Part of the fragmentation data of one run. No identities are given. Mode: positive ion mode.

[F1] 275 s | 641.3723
**strong (above 40% of base peak)** 641.3732
**weak (below 10%)** 133.0871

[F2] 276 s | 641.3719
**strong (above 40% of base peak)** 641.3720

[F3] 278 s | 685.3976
**strong (above 40% of base peak)** 685.3984

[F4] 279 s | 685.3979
**strong (above 40% of base peak)** 685.3990

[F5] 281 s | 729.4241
**strong (above 40% of base peak)** 729.4236
**weak (below 10%)** 133.0888 / 709.4507

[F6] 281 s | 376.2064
**strong (above 40% of base peak)** 376.2048
**medium (10-40%)** 261.1302 / 305.1598 / 349.1761 / 373.1925 / 373.7047 / 374.2025

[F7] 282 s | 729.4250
**strong (above 40% of base peak)** 729.4233
**weak (below 10%)** 729.2888

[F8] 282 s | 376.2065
**strong (above 40% of base peak)** 376.2064
**medium (10-40%)** 233.0687 / 259.1175 / 349.1788 / 373.6987

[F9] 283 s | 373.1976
**strong (above 40% of base peak)** 373.1973
**medium (10-40%)** 139.0505 / 145.0190 / 160.0566 / 174.0699 / 189.0417 / 207.0500 / 233.0696 / 261.1259 / 298.1512 / 305.1214 / 305.1623 / 349.1721 / 359.1977

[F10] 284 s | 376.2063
**strong (above 40% of base peak)** 376.2049
**medium (10-40%)** 133.0856 / 163.0231 / 349.1786 / 373.7062

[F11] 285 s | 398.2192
**strong (above 40% of base peak)** 398.2200
**weak (below 10%)** 217.1049 / 261.1319 / 305.1566 / 349.1805 / 373.6961 / 393.2074 / 395.2091 / 395.7077 / 396.2093 / 396.7093

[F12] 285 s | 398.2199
**strong (above 40% of base peak)** 398.2197
**medium (10-40%)** 393.2099
**weak (below 10%)** 145.0110 / 146.0226 / 189.0397 / 217.1079 / 233.0650 / 261.1281 / 305.1543 / 306.1623 / 349.1801 / 394.2109 / 395.2218 / 395.7148

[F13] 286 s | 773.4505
**strong (above 40% of base peak)** 773.4483
**weak (below 10%)** 177.1109

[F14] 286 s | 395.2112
**strong (above 40% of base peak)** 233.0693 / 395.2104
**medium (10-40%)** 133.0855 / 177.1129 / 182.0643 / 189.0421 / 231.0944 / 251.0856 / 259.0809 / 349.1794 / 351.1731 / 359.1942 / 373.1965 / 393.2089

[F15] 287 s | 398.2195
**strong (above 40% of base peak)** 398.2178
**weak (below 10%)** 133.0858 / 349.1785 / 373.2112 / 393.2066 / 394.2131 / 395.2108 / 395.7115 / 396.2127

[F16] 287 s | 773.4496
**strong (above 40% of base peak)** 773.4487
**weak (below 10%)** 133.0840

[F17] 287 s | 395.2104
**strong (above 40% of base peak)** 395.2105
**medium (10-40%)** 133.0844 / 145.0168 / 189.0430 / 210.1011 / 233.0671 / 285.1458 / 298.1475 / 305.1567 / 321.1143 / 349.1812 / 373.2011 / 373.7024 / 393.2110

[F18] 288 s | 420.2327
**strong (above 40% of base peak)** 420.2318
**weak (below 10%)** 217.1022 / 233.0662 / 240.1242 / 243.1224 / 251.0821 / 277.0984 / 349.1823 / 393.2090 / 394.2155 / 395.2179 / 403.2286 / 417.2287 / 417.7243

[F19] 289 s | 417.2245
**strong (above 40% of base peak)** 417.2251
**medium (10-40%)** 133.0878 / 182.0692 / 183.0772 / 189.0465 / 207.0534 / 233.0678 / 261.1353 / 277.0967 / 305.1590 / 349.1795 / 393.2078 / 395.2086 / 403.2281

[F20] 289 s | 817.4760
**strong (above 40% of base peak)** 817.4738
**weak (below 10%)** 177.1130

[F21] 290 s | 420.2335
**strong (above 40% of base peak)** 420.2328
**weak (below 10%)** 133.0854 / 145.0186 / 177.1140 / 207.0591 / 217.1035 / 233.0720 / 305.1523 / 349.1831 / 359.2023 / 393.2072 / 417.2338 / 417.7233 / 418.2276

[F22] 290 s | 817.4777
**strong (above 40% of base peak)** 817.4772
**weak (below 10%)** 133.0838

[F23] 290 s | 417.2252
**strong (above 40% of base peak)** 417.2237
**medium (10-40%)** 133.0858 / 217.1041 / 261.1305 / 305.1533 / 320.1640 / 349.1820 / 393.2115 / 395.2069
**weak (below 10%)** 196.0794 / 233.0688 / 321.1229 / 373.2159 / 396.2103

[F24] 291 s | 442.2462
**strong (above 40% of base peak)** 442.2454
**weak (below 10%)** 144.0752 / 233.0656 / 305.1566 / 349.1811 / 350.1875 / 373.2213 / 393.2083 / 403.2234 / 437.2343 / 439.2383 / 439.7386 / 440.2390 / 440.7404

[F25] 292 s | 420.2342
**strong (above 40% of base peak)** 420.2328
**medium (10-40%)** 133.0861 / 393.2102
**weak (below 10%)** 99.0810 / 177.1149 / 233.0660 / 275.1190 / 305.1576 / 349.1813 / 394.2110 / 417.2264 / 417.7225 / 418.2263

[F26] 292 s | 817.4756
**strong (above 40% of base peak)** 817.4749
**weak (below 10%)** 133.0857

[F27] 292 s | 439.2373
**strong (above 40% of base peak)** 437.2350 / 439.2351
**medium (10-40%)** 133.0866 / 145.0182 / 177.1135 / 189.0428 / 217.1022 / 233.0684 / 277.0938 / 305.1566 / 349.1854 / 393.2079 / 403.2278 / 417.2275

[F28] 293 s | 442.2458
**strong (above 40% of base peak)** 442.2460
**weak (below 10%)** 133.0840 / 261.1309 / 303.1416 / 305.1543 / 349.1833 / 393.2080 / 394.2105 / 403.2327 / 437.2345 / 438.2386 / 439.2369 / 439.7405 / 440.2421

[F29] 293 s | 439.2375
**strong (above 40% of base peak)** 439.2364
**medium (10-40%)** 133.0854 / 233.0688 / 261.1290 / 305.1553 / 349.1822 / 393.2088 / 417.2268 / 437.2339
**weak (below 10%)** 177.1115 / 251.0790 / 359.2027 / 403.2310 / 417.7262

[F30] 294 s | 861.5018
**strong (above 40% of base peak)** 861.5001

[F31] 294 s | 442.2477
**strong (above 40% of base peak)** 442.2465
**medium (10-40%)** 439.7364
**weak (below 10%)** 133.0867 / 177.1119 / 233.0713 / 261.1342 / 305.1584 / 306.1606 / 349.1838 / 393.2100 / 394.2104 / 437.2327 / 438.2371 / 440.2357

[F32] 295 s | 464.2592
**strong (above 40% of base peak)** 464.2598
**weak (below 10%)** 133.0905 / 152.0582 / 177.1100 / 233.0699 / 305.1531 / 349.1817 / 393.2079 / 417.2396 / 437.2347 / 447.2563 / 461.2501 / 461.7511 / 462.2537

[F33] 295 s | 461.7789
**strong (above 40% of base peak)** 177.1145 / 233.0707 / 261.1306 / 277.0932 / 349.1835 / 393.2108 / 437.2348 / 438.2418
**medium (10-40%)** 133.0848 / 217.1046 / 305.1548 / 320.1639 / 439.2364 / 447.2497

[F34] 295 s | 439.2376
**strong (above 40% of base peak)** 393.2086 / 439.2383
**medium (10-40%)** 133.0851 / 207.0511 / 233.0693 / 261.1301 / 277.0989 / 298.1497 / 305.1581 / 394.2176 / 403.2296 / 417.2343 / 417.7378 / 437.2339

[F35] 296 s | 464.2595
**strong (above 40% of base peak)** 464.2581
**medium (10-40%)** 437.2356 / 461.2522
**weak (below 10%)** 133.0846 / 177.1104 / 233.0683 / 261.1292 / 305.1547 / 349.1819 / 393.2083 / 438.2356 / 447.2525 / 461.7514 / 462.2531

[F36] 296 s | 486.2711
**strong (above 40% of base peak)** 486.2716
**weak (below 10%)** 133.0842 / 144.0763 / 177.1106 / 349.1808 / 393.2058 / 403.2259 / 437.2370 / 447.2599 / 481.2595 / 483.2592 / 483.7652 / 484.2644 / 484.7652

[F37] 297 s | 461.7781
**strong (above 40% of base peak)** 133.0855 / 233.0692 / 277.0938 / 305.1543 / 349.1820 / 393.2088 / 437.2356 / 439.2332 / 447.2556
**medium (10-40%)** 177.1113 / 261.1300 / 373.2151 / 394.2138 / 403.2307

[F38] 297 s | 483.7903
**strong (above 40% of base peak)** 133.0858 / 233.0702 / 277.0930 / 349.1795 / 393.2087 / 437.2369 / 438.2409 / 461.2563 / 481.2604
**medium (10-40%)** 152.0590 / 177.1118 / 305.1554 / 321.1172 / 482.2690

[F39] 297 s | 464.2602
**strong (above 40% of base peak)** 464.2595
**medium (10-40%)** 461.7513
**weak (below 10%)** 133.0864 / 217.1029 / 261.1299 / 277.0956 / 305.1596 / 349.1826 / 393.2050 / 417.2486 / 437.2357 / 447.2549 / 461.2519 / 462.2485

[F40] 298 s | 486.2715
**strong (above 40% of base peak)** 486.2706
**weak (below 10%)** 133.0864 / 144.0773 / 233.0717 / 305.1596 / 349.1817 / 393.2097 / 403.2257 / 437.2357 / 461.2689 / 481.2566 / 483.2631 / 483.7651 / 484.2649

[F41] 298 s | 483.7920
**strong (above 40% of base peak)** 133.0861 / 217.1065 / 349.1833 / 393.2103 / 437.2354 / 461.2531 / 481.2627 / 482.2639
**medium (10-40%)** 177.1107 / 233.0679 / 261.1283 / 305.1540 / 403.2286 / 438.2394

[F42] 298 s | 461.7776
**strong (above 40% of base peak)** 99.0827 / 133.0862 / 177.1111 / 233.0683 / 261.1295 / 305.1527 / 349.1808 / 393.2069 / 437.2299
**medium (10-40%)** 145.0153 / 189.0466 / 207.0544 / 217.1020 / 447.2575

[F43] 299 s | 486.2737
**strong (above 40% of base peak)** 486.2727
**medium (10-40%)** 483.2638
**weak (below 10%)** 133.0865 / 233.0698 / 261.1287 / 305.1585 / 349.1837 / 393.2077 / 437.2340 / 438.2388 / 447.2552 / 481.2605 / 483.7654 / 484.2660

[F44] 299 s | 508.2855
**strong (above 40% of base peak)** 508.2852
**weak (below 10%)** 133.0873 / 144.0768 / 177.1115 / 254.1338 / 305.1602 / 349.1843 / 437.2380 / 481.2579 / 483.7728 / 495.2797 / 505.2780 / 505.7766 / 506.2813

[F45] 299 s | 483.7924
**strong (above 40% of base peak)** 133.0842 / 177.1116 / 261.1290 / 305.1543 / 349.1813 / 393.2082 / 437.2350 / 438.2400 / 461.2578 / 481.2616
**medium (10-40%)** 233.0690 / 277.0964 / 394.2116 / 447.2578

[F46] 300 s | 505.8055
**strong (above 40% of base peak)** 133.0855 / 177.1121 / 349.1869 / 437.2313 / 481.2608
**medium (10-40%)** 144.0761 / 261.1295 / 277.0966 / 305.1570 / 306.1624 / 393.2049 / 482.2534 / 483.2556 / 491.2840

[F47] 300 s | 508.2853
**strong (above 40% of base peak)** 508.2845
**weak (below 10%)** 133.0857 / 143.1050 / 144.0757 / 177.1140 / 305.1560 / 349.1830 / 393.2091 / 437.2339 / 481.2601 / 491.2770 / 505.2783 / 505.7779 / 506.2756

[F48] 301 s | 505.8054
**strong (above 40% of base peak)** 133.0855 / 349.1830 / 393.2085 / 437.2361 / 481.2597 / 483.2603
**medium (10-40%)** 144.0758 / 177.1122 / 233.0693 / 261.1312 / 305.1566 / 438.2408 / 482.2633 / 491.2831

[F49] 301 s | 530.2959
**strong (above 40% of base peak)** 530.2975
**weak (below 10%)** 133.0859 / 144.0758 / 177.1130 / 207.0580 / 393.2064 / 437.2322 / 481.2634 / 505.2866 / 525.2863 / 527.2861 / 527.7899 / 528.2925 / 528.7886

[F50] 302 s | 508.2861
**strong (above 40% of base peak)** 508.2848
**medium (10-40%)** 505.7771
**weak (below 10%)** 133.0855 / 177.1106 / 261.1299 / 305.1540 / 349.1847 / 393.2071 / 437.2343 / 447.2558 / 481.2606 / 491.2821 / 505.2774 / 506.2828

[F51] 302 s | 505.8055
**strong (above 40% of base peak)** 133.0850 / 349.1812 / 393.2088 / 437.2350 / 481.2620 / 483.2625
**medium (10-40%)** 177.1111 / 261.1309 / 305.1558 / 394.2142 / 403.2290 / 417.2397 / 447.2570 / 491.2795

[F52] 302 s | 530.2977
**strong (above 40% of base peak)** 530.2977
**weak (below 10%)** 133.0843 / 144.0745 / 177.1110 / 305.1547 / 349.1835 / 437.2351 / 481.2597 / 491.2792 / 525.2843 / 527.2879 / 527.7919 / 528.2913 / 528.7974

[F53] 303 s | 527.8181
**strong (above 40% of base peak)** 133.0857 / 177.1119 / 349.1839 / 393.2079 / 437.2339 / 481.2622 / 525.2842
**medium (10-40%)** 261.1300 / 305.1555 / 447.2562 / 482.2636 / 491.2775 / 505.2738 / 526.2838

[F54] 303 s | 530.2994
**strong (above 40% of base peak)** 530.2986
**weak (below 10%)** 133.0863 / 177.1120 / 261.1270 / 305.1577 / 349.1825 / 393.2084 / 437.2332 / 481.2626 / 491.2804 / 525.2867 / 527.2884 / 527.7909 / 528.2921

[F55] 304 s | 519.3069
**strong (above 40% of base peak)** 133.0853 / 177.1116 / 349.1807 / 393.2073 / 437.2355 / 481.2605
**medium (10-40%)** 261.1291 / 305.1570 / 438.2396 / 447.2559 / 461.2723 / 482.2631 / 491.2814 / 505.2979

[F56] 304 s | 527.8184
**strong (above 40% of base peak)** 133.0857 / 177.1123 / 349.1844 / 393.2092 / 437.2331 / 481.2611 / 525.2875
**medium (10-40%)** 166.0896 / 305.1544 / 403.2321 / 447.2564 / 482.2652 / 491.2823 / 505.2849

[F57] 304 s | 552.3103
**strong (above 40% of base peak)** 552.3103
**weak (below 10%)** 133.0854 / 177.1135 / 240.1084 / 349.1891 / 393.2086 / 437.2273 / 482.2565 / 525.2816 / 526.2861 / 535.3093 / 549.2971 / 549.8028 / 550.3063

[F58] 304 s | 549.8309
**strong (above 40% of base peak)** 133.0857 / 177.1116 / 393.2083 / 481.2597 / 525.2885
**medium (10-40%)** 134.0897 / 144.0765 / 166.0894 / 221.1385 / 233.0690 / 349.1829 / 403.2284 / 437.2349 / 535.3052

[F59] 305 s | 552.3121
**strong (above 40% of base peak)** 552.3114
**weak (below 10%)** 133.0865 / 177.1114 / 305.1543 / 393.2088 / 437.2353 / 438.2401 / 481.2616 / 525.2861 / 526.2889 / 549.3034 / 549.8044 / 550.3041 / 550.8109

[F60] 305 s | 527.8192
**strong (above 40% of base peak)** 133.0853 / 177.1117 / 349.1825 / 393.2067 / 437.2333 / 481.2599 / 525.2855
**medium (10-40%)** 217.1047 / 261.1289 / 305.1550 / 403.2216 / 491.2808 / 505.2752 / 505.3072

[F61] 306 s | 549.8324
**strong (above 40% of base peak)** 133.0845 / 177.1117 / 349.1815 / 393.2090 / 437.2351 / 481.2593 / 525.2831
**medium (10-40%)** 144.0767 / 305.1559 / 482.2664 / 491.2781 / 526.2873 / 527.2921 / 535.3099

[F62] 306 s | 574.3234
**strong (above 40% of base peak)** 574.3235
**medium (10-40%)** 571.8159
**weak (below 10%)** 133.0865 / 144.0793 / 166.0908 / 437.2366 / 481.2657 / 525.2860 / 526.2799 / 569.3165 / 570.2992 / 571.3141

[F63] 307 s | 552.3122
**strong (above 40% of base peak)** 552.3118
**weak (below 10%)** 133.0855 / 177.1112 / 305.1562 / 393.2092 / 437.2328 / 438.2399 / 481.2607 / 491.2791 / 525.2905 / 535.3044 / 549.3032 / 549.8069 / 550.3004

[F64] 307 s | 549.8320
**strong (above 40% of base peak)** 133.0855 / 177.1119 / 305.1559 / 349.1815 / 393.2122 / 437.2354 / 481.2575 / 482.2606 / 525.2869 / 527.2920
**medium (10-40%)** 447.2517 / 461.2621 / 491.2844 / 535.3030

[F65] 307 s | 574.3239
**strong (above 40% of base peak)** 574.3245
**weak (below 10%)** 133.0850 / 144.0765 / 177.1113 / 393.2086 / 437.2338 / 481.2618 / 525.2857 / 569.3120 / 570.3173 / 571.3141 / 571.8177 / 572.3135 / 572.8065

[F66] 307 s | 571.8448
**strong (above 40% of base peak)** 133.0851 / 177.1109 / 393.2076 / 437.2356 / 481.2627 / 525.2865 / 569.3107
**medium (10-40%)** 144.0762 / 221.1374 / 305.1578 / 349.1816 / 447.2555 / 482.2591 / 535.3040

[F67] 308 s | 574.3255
**strong (above 40% of base peak)** 574.3244
**weak (below 10%)** 133.0857 / 305.1570 / 349.1824 / 393.2091 / 437.2332 / 438.2371 / 481.2594 / 525.2869 / 526.2869 / 569.3134 / 571.3165 / 571.8154 / 572.3177

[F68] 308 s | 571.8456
**strong (above 40% of base peak)** 133.0856 / 349.1818 / 393.2089 / 437.2343 / 481.2597 / 525.2852 / 549.3132 / 569.3136
**medium (10-40%)** 144.0759 / 166.0891 / 177.1122 / 491.2854 / 526.2884 / 535.3040

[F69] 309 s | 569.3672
**strong (above 40% of base peak)** 133.0844 / 144.0746 / 177.1098 / 393.2096 / 437.2343 / 481.2600 / 491.2827 / 525.2862 / 535.3099
**medium (10-40%)** 166.0886 / 277.0951 / 305.1561 / 438.2398 / 549.3126

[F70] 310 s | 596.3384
**strong (above 40% of base peak)** 596.3383
**weak (below 10%)** 133.0863 / 177.1104 / 349.1827 / 393.2119 / 437.2355 / 481.2585 / 525.2859 / 526.2934 / 569.3143 / 593.3279 / 593.8315 / 594.3320 / 594.8275

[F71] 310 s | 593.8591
**strong (above 40% of base peak)** 133.0863 / 144.0762 / 177.1121 / 305.1564 / 349.1833 / 393.2110 / 437.2323 / 481.2614 / 525.2897 / 569.3121
**medium (10-40%)** 147.0419 / 188.1035 / 261.1311 / 579.3350

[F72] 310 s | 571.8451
**strong (above 40% of base peak)** 133.0859 / 349.1833
**medium (10-40%)** 102.0689 / 175.1017 / 177.1133 / 233.0670 / 305.1545 / 393.2116 / 437.2380 / 438.2515 / 447.2500 / 481.2614 / 525.2902 / 569.3135

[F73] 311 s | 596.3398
**strong (above 40% of base peak)** 596.3375
**weak (below 10%)** 131.0714 / 133.0865 / 177.1102 / 233.0731 / 305.1588 / 437.2369 / 481.2595 / 491.2820 / 525.2865 / 569.3137 / 593.3246 / 593.8351 / 594.3297

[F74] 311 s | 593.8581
**strong (above 40% of base peak)** 133.0858 / 177.1102 / 437.2361 / 481.2604 / 525.2862
**medium (10-40%)** 89.0592 / 117.0904 / 166.0880 / 175.0960 / 349.1863 / 526.2963 / 535.3184 / 569.3116 / 579.3376

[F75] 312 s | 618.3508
**strong (above 40% of base peak)** 618.3501
**weak (below 10%)** 133.0862 / 166.0899 / 177.1115 / 393.2105 / 437.2327 / 481.2599 / 525.2863 / 535.3029 / 569.3105 / 613.3394 / 615.3439 / 615.8449 / 616.3456

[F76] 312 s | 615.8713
**strong (above 40% of base peak)** 133.0858 / 177.1115 / 349.1818 / 393.2082 / 437.2345 / 481.2600 / 525.2886 / 569.3156
**medium (10-40%)** 166.0881 / 305.1572 / 526.2914 / 535.2999 / 570.3187 / 613.3356

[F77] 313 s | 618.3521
**strong (above 40% of base peak)** 618.3517
**weak (below 10%)** 133.0851 / 177.1126 / 349.1850 / 393.2065 / 437.2320 / 481.2574 / 525.2897 / 569.3115 / 570.3163 / 613.3293 / 615.3351 / 615.8471 / 616.3456

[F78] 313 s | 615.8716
**strong (above 40% of base peak)** 133.0853 / 144.0767 / 177.1109 / 437.2346 / 481.2645 / 525.2839 / 569.3145
**medium (10-40%)** 305.1559 / 393.2087 / 482.2558 / 526.2900 / 535.3050 / 570.3058 / 613.3331

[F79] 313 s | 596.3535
**strong (above 40% of base peak)** 133.0868 / 177.1103 / 393.2070 / 437.2342 / 481.2617 / 569.3162
**medium (10-40%)** 144.0721 / 288.0626 / 438.2346 / 579.3309 / 593.3289 / 593.8297 / 594.3300

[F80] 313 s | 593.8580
**strong (above 40% of base peak)** 133.0855 / 481.2592
**medium (10-40%)** 177.1102 / 349.1824 / 393.2124 / 569.3124

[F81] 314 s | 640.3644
**strong (above 40% of base peak)** 640.3642
**weak (below 10%)** 133.0846 / 166.0883 / 177.1097 / 349.1785 / 393.2105 / 437.2358 / 481.2611 / 525.2894 / 569.3076 / 613.3343 / 637.3580 / 637.8583 / 638.3600

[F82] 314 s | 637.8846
**strong (above 40% of base peak)** 133.0859 / 144.0755 / 177.1123 / 393.2088 / 437.2352 / 481.2626 / 525.2862 / 569.3133
**medium (10-40%)** 175.0979 / 349.1794 / 435.2258 / 526.3023 / 570.3082 / 613.3410

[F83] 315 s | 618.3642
**strong (above 40% of base peak)** 133.0857 / 166.0883 / 177.1139 / 283.1758 / 349.1807 / 393.2092 / 481.2600 / 525.2891 / 569.3112 / 615.3481
**medium (10-40%)** 482.2589

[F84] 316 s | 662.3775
**strong (above 40% of base peak)** 662.3783
**weak (below 10%)** 133.0861 / 177.1094 / 393.2122 / 481.2592 / 491.2856 / 525.2917 / 569.3179 / 623.3779 / 637.3620 / 657.3552 / 659.3703 / 659.8648 / 660.3855

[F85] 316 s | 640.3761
**strong (above 40% of base peak)** 131.0723 / 133.0859 / 177.1096 / 481.2596 / 569.3172 / 637.3735 / 637.8634
**medium (10-40%)** 102.0668 / 144.0786 / 437.2362

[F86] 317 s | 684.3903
**strong (above 40% of base peak)** 684.3887
**weak (below 10%)** 133.0850 / 177.1133 / 349.1821 / 393.2073 / 437.2438 / 481.2637 / 482.2720 / 525.2855 / 569.3109 / 613.3433 / 681.3903 / 681.8796 / 682.3856

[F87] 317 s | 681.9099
**strong (above 40% of base peak)** 133.0848 / 144.0779 / 166.0866 / 177.1114 / 188.1031 / 254.1391 / 349.1819 / 393.2041 / 437.2330 / 525.2926 / 569.3074 / 613.3391
**medium (10-40%)** 614.3397 / 657.3674

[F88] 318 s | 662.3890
**strong (above 40% of base peak)** 133.0862 / 166.0848 / 177.1109 / 525.2837 / 613.3254 / 659.3701 / 660.8582
**medium (10-40%)** 144.0750 / 481.2562 / 569.3094

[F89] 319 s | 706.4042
**strong (above 40% of base peak)** 706.4044
**medium (10-40%)** 703.9067
**weak (below 10%)** 133.0848 / 177.1120 / 481.2601 / 525.2855 / 569.3107 / 657.3655 / 703.4021 / 704.3917

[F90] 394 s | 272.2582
**strong (above 40% of base peak)** 272.2574
**medium (10-40%)** 104.0702

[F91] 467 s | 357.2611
**strong (above 40% of base peak)** 357.2607
**medium (10-40%)** 296.2946
**weak (below 10%)** 282.2777 / 297.2970 / 298.2967

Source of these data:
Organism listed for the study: Homo sapiens
MS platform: maXis
Material: child mattress dust
Health: no asthma
Study: Mattress Dust
Tags: asthma
